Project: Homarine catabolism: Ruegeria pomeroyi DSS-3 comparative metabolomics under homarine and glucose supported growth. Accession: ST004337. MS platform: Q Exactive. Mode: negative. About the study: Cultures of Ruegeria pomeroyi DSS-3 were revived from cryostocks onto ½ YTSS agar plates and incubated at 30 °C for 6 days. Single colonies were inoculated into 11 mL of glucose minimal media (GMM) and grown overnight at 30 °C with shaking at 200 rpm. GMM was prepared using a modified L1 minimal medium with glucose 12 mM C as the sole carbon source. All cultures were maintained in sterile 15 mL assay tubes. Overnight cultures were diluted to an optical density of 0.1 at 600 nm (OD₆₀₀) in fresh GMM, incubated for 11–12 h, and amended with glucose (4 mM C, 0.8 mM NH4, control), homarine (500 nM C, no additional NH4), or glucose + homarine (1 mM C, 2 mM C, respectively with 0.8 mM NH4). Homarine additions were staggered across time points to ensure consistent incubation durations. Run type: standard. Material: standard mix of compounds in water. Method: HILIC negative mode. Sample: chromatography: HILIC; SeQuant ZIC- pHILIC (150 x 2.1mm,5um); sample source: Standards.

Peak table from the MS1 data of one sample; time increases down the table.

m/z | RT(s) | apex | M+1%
82.0286 | 1228 | 4.0e5 | -
79.0289 | 1228 | 3.2e4 | -
93.0082 | 1229 | 1.5e5 | -
164.0456 | 1229 | 1.0e5 | -
172.0620 | 1229 | 1.0e5 | -
173.0460 | 1229 | 9.6e4 | -
96.0554 | 1229 | 8.1e4 | -
216.0885 | 1229 | 7.4e4 | -
205.0725 | 1229 | 6.6e4 | -
228.0886 | 1229 | 5.5e4 | -
149.0539 | 1229 | 4.1e4 | -
200.0936 | 1229 | 3.7e4 | -
136.0506 | 1230 | 4.2e5 | -
86.0235 | 1230 | 2.8e5 | -
66.0085 | 1230 | 2.3e5 | -
76.9868 | 1230 | 9.9e4 | -
162.0776 | 1230 | 5.2e4 | -
135.0189 | 1230 | 4.6e4 | -
204.0886 | 1230 | 4.4e4 | -
115.0137 | 1230 | 4.1e4 | -
225.0890 | 1230 | 4.1e4 | -
72.9918 | 1232 | 5.2e4 | -
97.0031 | 1232 | 3.9e4 | -
156.9956 | 1232 | 3.8e4 | -
141.0659 | 1232 | 3.1e4 | -
61.1154 | 1233 | 1.3e5 | -
177.0410 | 1234 | 4.2e4 | -
152.0344 | 1234 | 3.5e4 | -
284.2678 | 1234 | 3.2e4 | -
123.9739 | 1235 | 3.4e4 | -
174.9538 | 1236 | 3.6e4 | -
133.9841 | 1236 | 3.5e4 | -
135.0665 | 1237 | 3.2e4 | -
161.0824 | 1237 | 6.3e4 | -
61.0086 | 1237 | 5.4e4 | -
146.0543 | 1238 | 4.2e4 | -
219.0882 | 1238 | 3.3e4 | -
328.9249 | 1238 | 3.2e4 | -
118.9409 | 1239 | 3.4e4 | -
112.0140 | 1240 | 4.7e4 | -
78.9578 | 1240 | 3.1e4 | -
173.1036 | 1241 | 3.8e5 | 8
66.0085 | 1241 | 2.2e5 | -
131.0815 | 1241 | 8.2e4 | -
200.0935 | 1241 | 3.3e4 | -
117.0909 | 1242 | 4.0e4 | -
336.8986 | 1242 | 3.5e4 | -
195.0857 | 1242 | 3.3e4 | -
61.0034 | 1244 | 6.8e4 | -
122.0239 | 1246 | 3.2e4 | -
81.0445 | 1247 | 3.9e5 | -
61.0167 | 1247 | 3.0e5 | -
248.9731 | 1247 | 5.0e4 | -
214.0803 | 1248 | 1.0e5 | -
204.0885 | 1248 | 4.1e4 | -
147.0302 | 1248 | 4.0e4 | -
232.9243 | 1248 | 3.8e4 | -
123.9300 | 1248 | 3.5e4 | -
92.0322 | 1248 | 3.4e4 | -
136.0505 | 1249 | 3.2e5 | -
121.0396 | 1249 | 1.5e5 | -
73.0157 | 1249 | 5.0e4 | -
176.0459 | 1249 | 4.0e4 | -
298.9135 | 1249 | 3.8e4 | -
115.0024 | 1249 | 3.3e4 | -
177.0410 | 1249 | 3.0e4 | -
210.0781 | 1250 | 6.0e4 | -
226.8316 | 1250 | 4.3e4 | -
146.0543 | 1250 | 3.9e4 | -
115.0056 | 1250 | 3.5e4 | -
214.0806 | 1251 | 1.1e5 | -
214.9331 | 1251 | 3.2e4 | -
61.0017 | 1252 | 1.1e5 | -
71.0126 | 1252 | 3.6e4 | -
165.0406 | 1252 | 3.2e4 | -
61.0046 | 1254 | 5.1e4 | -
80.9639 | 1255 | 4.2e5 | -
61.0167 | 1255 | 1.9e5 | -
237.1241 | 1255 | 3.4e4 | -
185.0824 | 1256 | 5.0e4 | -
76.0027 | 1256 | 4.1e4 | -
137.0458 | 1257 | 5.2e4 | -
82.0474 | 1257 | 3.9e4 | -
230.1044 | 1258 | 3.4e4 | -
80.0105 | 1261 | 5.2e4 | -
61.0082 | 1261 | 4.7e4 | -
82.9597 | 1263 | 3.7e4 | -
134.0462 | 1263 | 3.4e4 | -
176.0819 | 1263 | 3.4e4 | -
194.9392 | 1264 | 3.4e4 | -
115.0389 | 1265 | 8.4e4 | -
94.9918 | 1266 | 3.3e5 | -
214.0805 | 1266 | 1.0e5 | -
61.0027 | 1266 | 6.2e4 | -
71.0126 | 1266 | 5.2e4 | -
117.0909 | 1266 | 3.1e4 | -
61.0165 | 1267 | 2.9e5 | -
99.0075 | 1267 | 5.1e4 | -
118.0079 | 1268 | 4.0e4 | -
156.9956 | 1268 | 3.7e4 | -
